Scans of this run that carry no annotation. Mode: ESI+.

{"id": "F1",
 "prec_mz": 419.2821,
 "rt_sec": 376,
 "mzs": [115.025, 144.080, 197.007, 202.098, 204.898, 222.110, 293.137, 296.959, 417.298, 419.279],
 "intensities": [292, 250, 234, 234, 362, 282, 229, 266, 234, 1000]}

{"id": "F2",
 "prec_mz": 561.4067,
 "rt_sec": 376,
 "mzs": [89.060, 233.111, 270.109, 332.232, 384.282, 385.828, 389.048, 528.017, 544.251, 559.315],
 "intensities": [710, 952, 710, 742, 726, 758, 726, 790, 774, 1000]}

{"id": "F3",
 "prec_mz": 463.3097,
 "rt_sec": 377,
 "mzs": [93.096, 135.078, 172.064, 184.891, 212.137, 232.076, 244.120, 258.945, 431.488, 440.669],
 "intensities": [922, 688, 719, 765, 859, 672, 1000, 703, 797, 750]}

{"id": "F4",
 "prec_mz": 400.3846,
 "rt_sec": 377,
 "mzs": [72.885, 133.066, 149.131, 186.978, 283.267, 290.139, 311.295, 312.298, 341.102, 366.792],
 "intensities": [163, 166, 130, 183, 133, 160, 1000, 805, 166, 139]}

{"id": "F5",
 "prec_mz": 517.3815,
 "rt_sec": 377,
 "mzs": [155.051, 199.906, 222.119, 259.166, 349.180, 396.178, 412.377, 458.251, 506.337, 509.742],
 "intensities": [600, 471, 494, 494, 1000, 518, 530, 482, 530, 494]}

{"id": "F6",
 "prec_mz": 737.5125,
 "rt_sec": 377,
 "mzs": [230.862, 371.172, 431.906, 447.097, 503.020, 522.816, 554.702, 570.378, 640.648, 735.617],
 "intensities": [824, 784, 726, 765, 882, 1000, 765, 804, 843, 824]}

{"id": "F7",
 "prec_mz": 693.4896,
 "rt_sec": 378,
 "mzs": [158.999, 227.869, 288.933, 382.108, 408.888, 535.198, 566.639, 649.925, 650.382, 684.625],
 "intensities": [981, 981, 811, 868, 981, 943, 1000, 849, 905, 905]}

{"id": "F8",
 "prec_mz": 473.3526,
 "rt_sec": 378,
 "mzs": [107.967, 198.084, 200.943, 224.138, 305.144, 329.101, 377.747, 405.154, 427.216, 441.141],
 "intensities": [903, 887, 645, 774, 1000, 709, 645, 661, 790, 709]}

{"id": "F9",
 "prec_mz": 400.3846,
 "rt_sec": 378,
 "mzs": [149.024, 149.136, 164.875, 187.825, 196.041, 225.140, 278.860, 311.294, 328.142, 355.281],
 "intensities": [100, 100, 113, 100, 119, 154, 113, 1000, 121, 100]}

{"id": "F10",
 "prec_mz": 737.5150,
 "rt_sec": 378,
 "mzs": [140.076, 191.203, 254.109, 356.982, 368.758, 392.807, 550.188, 553.779, 567.312, 597.760],
 "intensities": [654, 615, 634, 654, 827, 634, 1000, 865, 711, 654]}

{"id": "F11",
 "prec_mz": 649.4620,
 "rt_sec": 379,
 "mzs": [176.005, 262.919, 333.198, 340.937, 340.988, 371.175, 374.293, 388.150, 456.927, 476.042],
 "intensities": [901, 940, 820, 940, 940, 960, 840, 860, 1000, 920]}

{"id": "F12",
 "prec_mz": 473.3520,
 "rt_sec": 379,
 "mzs": [168.059, 227.041, 238.903, 239.007, 340.181, 365.163, 378.324, 406.654, 463.254, 468.327],
 "intensities": [899, 830, 762, 746, 762, 932, 1000, 762, 983, 848]}

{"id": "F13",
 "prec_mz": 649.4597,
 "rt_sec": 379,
 "mzs": [177.094, 228.916, 243.083, 301.030, 349.055, 350.287, 549.586, 566.114, 601.767, 635.561],
 "intensities": [678, 780, 1000, 762, 932, 780, 780, 695, 746, 712]}

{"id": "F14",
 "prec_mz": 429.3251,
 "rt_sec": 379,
 "mzs": [183.986, 187.973, 213.060, 257.091, 282.194, 310.188, 314.892, 325.329, 326.004, 372.840],
 "intensities": [474, 433, 495, 423, 443, 1000, 505, 464, 629, 443]}

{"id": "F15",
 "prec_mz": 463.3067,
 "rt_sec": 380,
 "mzs": [127.032, 140.965, 147.082, 165.115, 238.946, 337.162, 350.283, 461.294, 461.388, 463.307],
 "intensities": [369, 312, 312, 305, 326, 340, 291, 319, 369, 1000]}

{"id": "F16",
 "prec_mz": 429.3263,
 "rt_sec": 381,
 "mzs": [102.091, 132.956, 144.949, 235.097, 281.175, 343.285, 350.190, 369.350, 409.194, 429.321],
 "intensities": [203, 208, 222, 227, 280, 184, 184, 256, 188, 1000]}

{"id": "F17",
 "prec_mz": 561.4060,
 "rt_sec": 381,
 "mzs": [102.071, 135.013, 153.082, 229.941, 232.055, 282.133, 313.118, 486.798, 491.883, 556.438],
 "intensities": [1000, 779, 712, 729, 746, 779, 746, 813, 746, 712]}

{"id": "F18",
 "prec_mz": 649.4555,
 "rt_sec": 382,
 "mzs": [118.072, 159.964, 318.227, 416.790, 461.238, 489.137, 497.447, 498.086, 515.366, 571.991],
 "intensities": [960, 760, 1000, 860, 980, 760, 880, 840, 840, 980]}

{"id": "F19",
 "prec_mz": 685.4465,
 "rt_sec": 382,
 "mzs": [112.118, 128.957, 374.301, 404.850, 421.207, 439.185, 441.209, 497.276, 503.364, 673.186],
 "intensities": [945, 834, 815, 815, 834, 889, 834, 1000, 852, 926]}

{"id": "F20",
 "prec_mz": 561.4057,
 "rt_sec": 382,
 "mzs": [122.065, 154.071, 250.046, 253.146, 283.221, 346.765, 398.333, 433.140, 511.506, 520.217],
 "intensities": [893, 857, 857, 714, 875, 839, 750, 1000, 732, 839]}

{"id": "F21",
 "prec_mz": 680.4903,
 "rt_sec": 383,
 "mzs": [267.173, 281.188, 341.169, 383.135, 439.194, 440.209, 495.265, 551.326, 552.325, 608.388],
 "intensities": [527, 495, 593, 483, 912, 846, 835, 670, 1000, 517]}

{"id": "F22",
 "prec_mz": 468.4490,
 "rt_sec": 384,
 "mzs": [109.099, 110.104, 128.106, 184.172, 311.295, 312.294, 328.316, 368.353, 369.356, 394.379],
 "intensities": [155, 172, 152, 143, 714, 286, 204, 1000, 353, 216]}

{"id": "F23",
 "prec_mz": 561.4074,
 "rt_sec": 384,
 "mzs": [113.034, 184.891, 186.084, 220.930, 224.207, 361.918, 362.778, 440.277, 503.467, 561.402],
 "intensities": [342, 264, 245, 252, 290, 303, 252, 252, 252, 1000]}

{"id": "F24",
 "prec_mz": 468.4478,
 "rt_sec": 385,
 "mzs": [102.092, 124.121, 147.121, 302.216, 311.295, 312.299, 328.317, 368.194, 368.352, 369.351],
 "intensities": [539, 120, 140, 123, 1000, 456, 238, 133, 759, 261]}

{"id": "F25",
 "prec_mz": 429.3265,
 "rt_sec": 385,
 "mzs": [158.102, 197.121, 206.085, 231.213, 293.062, 302.721, 314.302, 331.097, 349.099, 429.321],
 "intensities": [156, 160, 148, 182, 186, 148, 182, 156, 160, 1000]}

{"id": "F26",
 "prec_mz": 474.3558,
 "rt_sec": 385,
 "mzs": [111.129, 186.937, 218.045, 262.948, 270.142, 289.329, 401.700, 405.098, 417.843, 474.352],
 "intensities": [138, 138, 176, 201, 170, 194, 156, 152, 190, 1000]}

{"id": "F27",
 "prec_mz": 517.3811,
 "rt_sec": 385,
 "mzs": [141.997, 158.896, 227.206, 310.920, 330.826, 353.007, 368.356, 456.212, 465.711, 517.379],
 "intensities": [398, 390, 374, 350, 358, 366, 406, 382, 366, 1000]}

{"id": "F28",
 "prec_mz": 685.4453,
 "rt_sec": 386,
 "mzs": [128.952, 259.025, 350.175, 423.100, 496.261, 532.371, 553.316, 564.675, 599.952, 653.976],
 "intensities": [965, 928, 893, 822, 1000, 982, 822, 839, 911, 965]}

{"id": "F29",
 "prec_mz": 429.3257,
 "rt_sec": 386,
 "mzs": [89.953, 135.945, 198.122, 214.133, 226.130, 229.130, 311.295, 371.242, 375.835, 417.209],
 "intensities": [415, 447, 564, 447, 457, 457, 1000, 511, 574, 500]}

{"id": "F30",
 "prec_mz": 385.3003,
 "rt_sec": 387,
 "mzs": [77.059, 154.091, 158.109, 160.879, 191.074, 197.857, 283.201, 284.076, 303.858, 341.025],
 "intensities": [968, 689, 1000, 623, 689, 918, 623, 836, 640, 738]}

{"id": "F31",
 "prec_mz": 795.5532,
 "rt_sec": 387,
 "mzs": [312.868, 356.907, 390.802, 583.232, 620.473, 685.501, 753.299, 774.095, 793.009, 795.542],
 "intensities": [106, 124, 127, 151, 108, 111, 111, 132, 108, 1000]}

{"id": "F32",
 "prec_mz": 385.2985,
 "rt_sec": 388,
 "mzs": [101.957, 133.084, 157.105, 162.908, 189.035, 221.159, 226.163, 233.068, 280.201, 309.208],
 "intensities": [719, 625, 797, 813, 797, 906, 625, 797, 735, 1000]}

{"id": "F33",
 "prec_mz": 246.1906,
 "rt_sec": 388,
 "mzs": [55.970, 114.957, 154.160, 175.099, 185.129, 214.129, 215.127, 216.136, 230.152, 231.160],
 "intensities": [151, 128, 185, 274, 149, 224, 175, 209, 1000, 365]}

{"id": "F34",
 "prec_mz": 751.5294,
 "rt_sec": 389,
 "mzs": [128.950, 131.003, 227.118, 317.131, 354.238, 362.834, 406.164, 544.168, 666.422, 686.407],
 "intensities": [859, 1000, 737, 789, 737, 859, 1000, 859, 772, 789]}

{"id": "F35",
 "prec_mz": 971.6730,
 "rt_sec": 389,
 "mzs": [227.926, 309.203, 330.048, 401.800, 483.102, 685.198, 685.430, 686.434, 687.429, 689.449],
 "intensities": [100, 408, 114, 118, 118, 116, 1000, 690, 216, 112]}

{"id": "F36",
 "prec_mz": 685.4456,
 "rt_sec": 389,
 "mzs": [133.086, 184.883, 185.894, 400.278, 439.196, 462.047, 479.361, 516.361, 683.430, 685.436],
 "intensities": [54, 55, 67, 72, 54, 57, 60, 55, 53, 1000]}

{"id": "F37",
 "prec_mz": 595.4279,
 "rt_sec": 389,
 "mzs": [103.021, 162.055, 299.888, 309.147, 309.204, 310.206, 326.273, 334.824, 407.268, 443.167],
 "intensities": [141, 132, 119, 122, 1000, 368, 151, 127, 122, 146]}

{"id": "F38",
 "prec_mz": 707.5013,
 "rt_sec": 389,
 "mzs": [268.880, 368.349, 441.204, 496.280, 526.299, 581.167, 663.451, 666.818, 676.241, 695.390],
 "intensities": [726, 645, 678, 1000, 710, 694, 726, 726, 790, 952]}

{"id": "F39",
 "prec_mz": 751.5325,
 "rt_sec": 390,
 "mzs": [297.229, 311.293, 313.322, 365.699, 421.202, 451.109, 567.203, 687.535, 749.606, 751.529],
 "intensities": [291, 218, 240, 235, 235, 274, 212, 274, 251, 1000]}

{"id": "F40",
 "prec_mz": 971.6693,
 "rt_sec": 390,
 "mzs": [293.935, 309.204, 460.320, 685.436, 686.432, 687.435, 701.423, 702.399, 757.659, 799.912],
 "intensities": [126, 142, 130, 1000, 428, 316, 172, 130, 135, 190]}

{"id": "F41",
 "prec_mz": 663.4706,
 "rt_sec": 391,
 "mzs": [327.079, 383.139, 384.145, 439.203, 440.208, 495.268, 496.269, 551.323, 607.397, 663.465],
 "intensities": [149, 418, 119, 514, 115, 491, 268, 240, 95, 1000]}

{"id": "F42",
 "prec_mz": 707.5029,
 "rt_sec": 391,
 "mzs": [107.973, 171.120, 356.016, 382.781, 390.310, 421.280, 434.736, 475.959, 525.297, 608.386],
 "intensities": [881, 932, 763, 831, 1000, 831, 814, 881, 932, 746]}

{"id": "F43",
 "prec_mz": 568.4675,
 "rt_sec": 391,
 "mzs": [102.096, 141.121, 157.105, 215.120, 294.122, 311.292, 368.354, 369.354, 370.357, 394.357],
 "intensities": [182, 226, 182, 367, 182, 1000, 970, 541, 415, 259]}

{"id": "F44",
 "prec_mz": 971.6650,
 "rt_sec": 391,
 "mzs": [309.199, 310.194, 498.477, 511.785, 685.047, 685.308, 685.438, 686.438, 687.438, 883.692],
 "intensities": [530, 322, 292, 268, 280, 262, 1000, 690, 548, 250]}

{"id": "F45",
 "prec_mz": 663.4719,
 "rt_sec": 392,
 "mzs": [327.078, 383.142, 384.146, 439.201, 440.202, 495.265, 496.270, 551.324, 552.327, 663.463],
 "intensities": [81, 399, 110, 364, 120, 338, 112, 110, 65, 1000]}

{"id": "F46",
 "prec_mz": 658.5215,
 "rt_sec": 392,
 "mzs": [325.267, 383.138, 405.210, 423.906, 438.887, 439.205, 495.267, 551.333, 576.416, 631.537],
 "intensities": [421, 620, 397, 438, 521, 950, 1000, 479, 355, 413]}

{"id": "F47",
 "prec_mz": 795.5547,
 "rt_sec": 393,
 "mzs": [117.097, 136.112, 247.146, 301.206, 302.880, 423.394, 537.147, 645.053, 685.438, 795.543],
 "intensities": [186, 202, 194, 227, 186, 202, 190, 190, 312, 1000]}

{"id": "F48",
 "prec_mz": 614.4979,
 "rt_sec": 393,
 "mzs": [180.078, 221.144, 242.088, 260.057, 367.161, 371.940, 414.826, 422.805, 479.169, 565.426],
 "intensities": [807, 709, 871, 645, 1000, 693, 661, 677, 645, 758]}

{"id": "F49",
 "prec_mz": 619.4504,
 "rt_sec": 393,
 "mzs": [66.898, 221.147, 235.937, 268.955, 316.171, 412.312, 437.239, 519.821, 611.703, 616.527],
 "intensities": [778, 746, 841, 825, 762, 905, 857, 778, 825, 1000]}

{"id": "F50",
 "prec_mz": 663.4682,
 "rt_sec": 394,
 "mzs": [327.078, 383.140, 384.138, 439.202, 440.208, 495.265, 496.258, 551.325, 552.326, 663.465],
 "intensities": [367, 720, 146, 624, 207, 1000, 406, 503, 218, 232]}

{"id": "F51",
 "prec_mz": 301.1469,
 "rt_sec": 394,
 "mzs": [46.076, 182.993, 198.123, 208.946, 212.241, 224.126, 225.036, 254.153, 270.858, 299.151],
 "intensities": [880, 1000, 582, 552, 672, 582, 642, 672, 582, 537]}

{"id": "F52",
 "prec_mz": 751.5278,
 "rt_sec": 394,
 "mzs": [277.094, 310.797, 368.352, 391.206, 441.325, 574.287, 686.433, 687.448, 748.406, 751.520],
 "intensities": [108, 98, 106, 108, 113, 106, 106, 155, 108, 1000]}

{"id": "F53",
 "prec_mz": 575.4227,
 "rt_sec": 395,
 "mzs": [137.000, 200.835, 303.133, 307.236, 315.124, 337.889, 377.182, 393.211, 402.171, 506.319],
 "intensities": [528, 483, 573, 483, 629, 539, 494, 1000, 494, 607]}

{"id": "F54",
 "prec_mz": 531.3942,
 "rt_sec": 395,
 "mzs": [135.136, 229.138, 237.204, 282.889, 345.682, 349.114, 349.189, 356.681, 382.220, 492.142],
 "intensities": [733, 917, 1000, 767, 900, 783, 783, 967, 850, 750]}

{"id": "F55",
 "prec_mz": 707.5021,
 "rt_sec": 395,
 "mzs": [99.851, 238.887, 260.108, 356.084, 459.751, 495.247, 528.066, 551.330, 663.424, 705.719],
 "intensities": [638, 638, 652, 638, 855, 725, 623, 956, 1000, 652]}

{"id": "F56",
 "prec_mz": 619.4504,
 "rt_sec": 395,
 "mzs": [123.118, 157.102, 165.089, 273.179, 277.187, 302.887, 351.789, 361.168, 372.166, 415.251],
 "intensities": [689, 689, 879, 655, 844, 1000, 707, 793, 741, 810]}

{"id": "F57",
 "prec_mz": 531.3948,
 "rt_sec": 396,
 "mzs": [123.121, 171.117, 184.899, 232.965, 267.267, 285.768, 333.855, 431.248, 488.322, 529.318],
 "intensities": [881, 671, 701, 687, 657, 851, 1000, 657, 1000, 716]}

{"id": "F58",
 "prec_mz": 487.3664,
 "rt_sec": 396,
 "mzs": [165.089, 178.118, 199.875, 205.126, 253.158, 296.174, 382.652, 384.166, 417.737, 487.359],
 "intensities": [57, 48, 48, 48, 68, 51, 46, 50, 48, 1000]}

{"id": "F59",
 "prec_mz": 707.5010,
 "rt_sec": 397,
 "mzs": [85.073, 147.082, 289.149, 310.931, 372.820, 383.147, 551.303, 551.342, 702.281, 707.490],
 "intensities": [317, 324, 324, 400, 317, 476, 331, 317, 317, 1000]}

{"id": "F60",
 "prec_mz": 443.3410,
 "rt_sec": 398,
 "mzs": [118.063, 181.950, 185.880, 187.165, 224.758, 246.083, 261.092, 275.265, 353.677, 441.333],
 "intensities": [817, 950, 700, 766, 783, 750, 1000, 733, 750, 700]}

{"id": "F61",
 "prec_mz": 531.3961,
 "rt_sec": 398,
 "mzs": [101.028, 169.979, 198.078, 317.117, 349.173, 350.674, 445.109, 487.456, 493.366, 529.476],
 "intensities": [860, 894, 877, 1000, 596, 596, 754, 631, 754, 719]}

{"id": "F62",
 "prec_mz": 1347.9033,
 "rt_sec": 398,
 "mzs": [265.974, 608.385, 683.126, 685.335, 685.432, 686.438, 686.574, 687.410, 687.427, 687.444],
 "intensities": [80, 91, 69, 76, 1000, 500, 104, 105, 122, 121]}

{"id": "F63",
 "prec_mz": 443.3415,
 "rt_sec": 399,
 "mzs": [162.027, 163.040, 191.141, 232.095, 262.045, 262.137, 277.148, 353.179, 360.809, 392.945],
 "intensities": [305, 299, 305, 364, 1000, 338, 312, 338, 299, 305]}

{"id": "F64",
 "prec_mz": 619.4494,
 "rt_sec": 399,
 "mzs": [172.025, 188.915, 214.932, 298.198, 318.071, 370.342, 493.531, 567.530, 603.081, 605.229],
 "intensities": [825, 807, 772, 878, 983, 895, 965, 1000, 790, 807]}

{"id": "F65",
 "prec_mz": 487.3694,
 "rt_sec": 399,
 "mzs": [187.002, 196.934, 211.112, 217.135, 249.153, 253.139, 262.890, 300.933, 406.225, 472.068],
 "intensities": [928, 1000, 714, 714, 678, 678, 697, 822, 785, 678]}

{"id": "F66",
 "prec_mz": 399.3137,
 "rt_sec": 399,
 "mzs": [109.101, 116.974, 175.986, 244.102, 290.197, 302.147, 338.172, 341.203, 343.031, 354.104],
 "intensities": [732, 857, 696, 786, 1000, 804, 875, 714, 839, 714]}

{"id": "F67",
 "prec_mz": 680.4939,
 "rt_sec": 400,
 "mzs": [133.064, 264.943, 439.195, 453.000, 495.259, 496.263, 551.329, 607.393, 608.419, 663.446],
 "intensities": [378, 298, 479, 298, 1000, 298, 426, 691, 319, 575]}

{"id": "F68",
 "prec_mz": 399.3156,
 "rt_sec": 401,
 "mzs": [49.938, 140.158, 176.015, 208.041, 213.970, 222.034, 229.051, 263.064, 316.338, 378.107],
 "intensities": [946, 911, 804, 857, 786, 821, 1000, 875, 804, 946]}

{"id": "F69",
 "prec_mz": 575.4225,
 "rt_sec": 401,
 "mzs": [170.943, 236.090, 373.685, 462.376, 498.664, 521.238, 531.315, 540.567, 556.260, 558.266],
 "intensities": [1000, 746, 728, 728, 836, 746, 728, 782, 800, 873]}

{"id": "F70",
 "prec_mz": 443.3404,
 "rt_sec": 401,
 "mzs": [133.982, 171.099, 185.102, 189.167, 262.067, 267.853, 338.303, 344.781, 345.183, 383.362],
 "intensities": [738, 787, 803, 885, 754, 738, 754, 639, 1000, 984]}

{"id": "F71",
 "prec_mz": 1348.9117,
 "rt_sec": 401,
 "mzs": [313.174, 393.328, 507.857, 613.241, 663.425, 684.261, 685.435, 686.436, 687.435, 1091.074],
 "intensities": [58, 46, 51, 60, 48, 53, 1000, 515, 175, 47]}

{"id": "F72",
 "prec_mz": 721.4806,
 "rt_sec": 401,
 "mzs": [243.101, 307.103, 348.817, 442.317, 496.263, 503.315, 551.320, 585.527, 678.505, 685.435],
 "intensities": [183, 236, 188, 188, 214, 201, 262, 210, 192, 1000]}

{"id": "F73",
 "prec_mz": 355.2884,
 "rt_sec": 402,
 "mzs": [58.910, 99.059, 105.071, 108.081, 134.900, 140.897, 261.082, 280.164, 325.156, 355.286],
 "intensities": [337, 177, 210, 276, 188, 238, 309, 271, 260, 1000]}

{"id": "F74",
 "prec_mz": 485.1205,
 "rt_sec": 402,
 "mzs": [138.952, 173.068, 199.091, 254.182, 327.790, 334.037, 396.214, 419.202, 449.002, 483.286],
 "intensities": [1000, 618, 588, 794, 618, 868, 603, 574, 750, 765]}

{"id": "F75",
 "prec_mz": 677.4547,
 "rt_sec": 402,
 "mzs": [147.113, 277.307, 310.215, 439.206, 440.216, 495.267, 496.268, 551.335, 596.875, 607.389],
 "intensities": [503, 353, 299, 310, 251, 572, 321, 1000, 267, 337]}

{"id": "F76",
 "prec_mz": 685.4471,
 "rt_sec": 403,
 "mzs": [417.254, 497.279, 516.103, 551.332, 553.367, 606.978, 613.359, 636.649, 645.635, 683.440],
 "intensities": [838, 750, 853, 750, 750, 735, 794, 735, 868, 1000]}

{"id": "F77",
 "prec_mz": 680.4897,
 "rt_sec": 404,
 "mzs": [226.960, 307.111, 439.201, 440.213, 495.266, 551.327, 607.396, 608.410, 664.460, 677.458],
 "intensities": [276, 262, 557, 300, 872, 300, 386, 248, 267, 1000]}

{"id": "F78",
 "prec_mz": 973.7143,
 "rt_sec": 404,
 "mzs": [167.160, 288.923, 309.179, 311.254, 313.207, 505.724, 554.154, 685.435, 686.442, 705.382],
 "intensities": [224, 200, 229, 1000, 268, 210, 205, 854, 224, 215]}

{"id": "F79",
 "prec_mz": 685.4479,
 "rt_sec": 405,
 "mzs": [133.979, 144.076, 388.256, 442.250, 458.840, 509.271, 519.418, 548.090, 553.232, 585.662],
 "intensities": [738, 784, 1000, 753, 753, 784, 892, 892, 738, 892]}

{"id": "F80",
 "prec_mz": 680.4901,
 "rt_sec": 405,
 "mzs": [383.146, 384.118, 439.203, 440.217, 495.269, 523.814, 551.324, 552.348, 607.394, 648.830],
 "intensities": [492, 246, 672, 285, 660, 242, 633, 371, 1000, 199]}

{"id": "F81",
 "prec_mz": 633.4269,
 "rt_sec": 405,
 "mzs": [96.124, 149.062, 178.865, 331.235, 370.093, 385.176, 539.841, 589.976, 593.321, 593.472],
 "intensities": [1000, 622, 743, 788, 788, 682, 758, 728, 606, 606]}

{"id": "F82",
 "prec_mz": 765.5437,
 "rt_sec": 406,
 "mzs": [310.198, 317.206, 385.200, 416.242, 439.196, 454.972, 517.863, 685.446, 686.441, 762.153],
 "intensities": [770, 951, 803, 721, 705, 1000, 901, 869, 934, 770]}

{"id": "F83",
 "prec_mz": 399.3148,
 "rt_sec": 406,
 "mzs": [122.074, 155.081, 179.084, 196.114, 224.144, 264.872, 268.969, 293.066, 335.119, 361.347],
 "intensities": [738, 819, 1000, 819, 705, 655, 721, 738, 689, 819]}

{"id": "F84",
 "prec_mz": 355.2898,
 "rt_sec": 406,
 "mzs": [109.101, 111.062, 123.119, 142.166, 206.900, 219.075, 233.084, 238.156, 297.299, 318.753],
 "intensities": [725, 627, 745, 843, 725, 941, 745, 1000, 863, 686]}

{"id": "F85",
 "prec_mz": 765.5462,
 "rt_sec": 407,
 "mzs": [175.092, 220.944, 469.098, 528.063, 592.996, 664.457, 685.440, 686.436, 689.300, 765.535],
 "intensities": [101, 135, 111, 111, 104, 104, 288, 161, 109, 1000]}

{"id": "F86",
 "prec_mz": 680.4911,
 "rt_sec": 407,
 "mzs": [383.143, 439.198, 440.208, 495.264, 496.261, 551.326, 607.393, 608.421, 677.479, 678.486],
 "intensities": [286, 792, 390, 818, 498, 1000, 375, 286, 278, 386]}

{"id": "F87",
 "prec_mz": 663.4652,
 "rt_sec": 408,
 "mzs": [327.079, 383.140, 384.140, 439.201, 440.206, 495.266, 496.267, 551.326, 552.324, 607.396],
 "intensities": [410, 567, 191, 957, 339, 1000, 316, 596, 173, 181]}

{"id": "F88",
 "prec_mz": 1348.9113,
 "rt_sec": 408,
 "mzs": [612.798, 664.513, 685.286, 685.436, 686.440, 687.439, 688.435],
 "intensities": [44, 44, 42, 1000, 512, 168, 50]}

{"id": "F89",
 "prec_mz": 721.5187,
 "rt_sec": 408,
 "mzs": [158.957, 243.943, 322.874, 327.083, 331.199, 375.272, 551.330, 614.721, 685.426, 718.979],
 "intensities": [157, 169, 133, 163, 136, 151, 136, 154, 1000, 139]}

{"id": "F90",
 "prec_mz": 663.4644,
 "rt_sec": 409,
 "mzs": [327.079, 383.142, 384.141, 439.200, 440.204, 495.265, 496.268, 497.262, 551.325, 607.395],
 "intensities": [633, 693, 249, 1000, 259, 997, 307, 118, 433, 215]}

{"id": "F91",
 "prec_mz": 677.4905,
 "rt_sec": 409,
 "mzs": [172.087, 439.198, 440.207, 485.586, 495.266, 496.271, 551.331, 607.381, 608.408, 677.484],
 "intensities": [72, 188, 75, 79, 204, 164, 262, 117, 73, 1000]}

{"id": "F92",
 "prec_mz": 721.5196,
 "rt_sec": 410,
 "mzs": [110.068, 241.141, 327.079, 380.825, 385.184, 440.769, 458.971, 551.326, 685.434, 685.497],
 "intensities": [152, 139, 117, 117, 149, 125, 128, 155, 1000, 177]}

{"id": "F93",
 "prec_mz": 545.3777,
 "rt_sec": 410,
 "mzs": [111.119, 173.115, 278.295, 328.051, 375.256, 422.212, 431.327, 446.849, 493.252, 495.314],
 "intensities": [627, 925, 955, 687, 1000, 821, 552, 567, 776, 597]}

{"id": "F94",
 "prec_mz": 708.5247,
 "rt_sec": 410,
 "mzs": [140.038, 367.185, 383.138, 439.203, 440.218, 444.194, 495.260, 496.251, 496.294, 551.328],
 "intensities": [329, 329, 1000, 545, 371, 350, 644, 350, 434, 441]}

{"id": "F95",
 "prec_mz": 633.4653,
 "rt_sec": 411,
 "mzs": [129.994, 226.942, 234.176, 259.865, 325.231, 362.922, 366.376, 437.232, 469.266, 631.392],
 "intensities": [881, 746, 712, 712, 1000, 763, 949, 797, 932, 746]}

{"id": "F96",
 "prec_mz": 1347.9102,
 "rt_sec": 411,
 "mzs": [685.430, 686.434, 686.535, 687.433, 688.440],
 "intensities": [1000, 404, 41, 128, 53]}

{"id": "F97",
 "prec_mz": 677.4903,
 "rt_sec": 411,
 "mzs": [327.080, 383.138, 384.133, 439.202, 440.202, 495.266, 496.269, 551.328, 552.329, 607.395],
 "intensities": [366, 537, 476, 775, 445, 805, 329, 1000, 348, 409]}

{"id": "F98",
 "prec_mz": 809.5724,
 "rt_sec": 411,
 "mzs": [147.101, 148.114, 226.963, 235.133, 239.050, 255.167, 383.143, 563.143, 667.285, 747.394],
 "intensities": [634, 718, 845, 1000, 606, 620, 803, 606, 620, 676]}

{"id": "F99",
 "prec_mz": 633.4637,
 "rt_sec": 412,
 "mzs": [161.099, 207.034, 226.948, 279.089, 327.327, 382.836, 402.175, 437.230, 591.974, 611.734],
 "intensities": [622, 608, 662, 595, 689, 703, 770, 1000, 608, 851]}

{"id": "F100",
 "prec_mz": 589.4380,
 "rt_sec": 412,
 "mzs": [278.206, 325.343, 393.209, 394.216, 395.221, 448.298, 453.369, 473.852, 516.826, 547.409],
 "intensities": [410, 470, 1000, 410, 520, 470, 470, 610, 430, 500]}

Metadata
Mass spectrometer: maXis
Sample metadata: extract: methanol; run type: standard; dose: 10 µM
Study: NIH Pharmacologically Active Library
Accession: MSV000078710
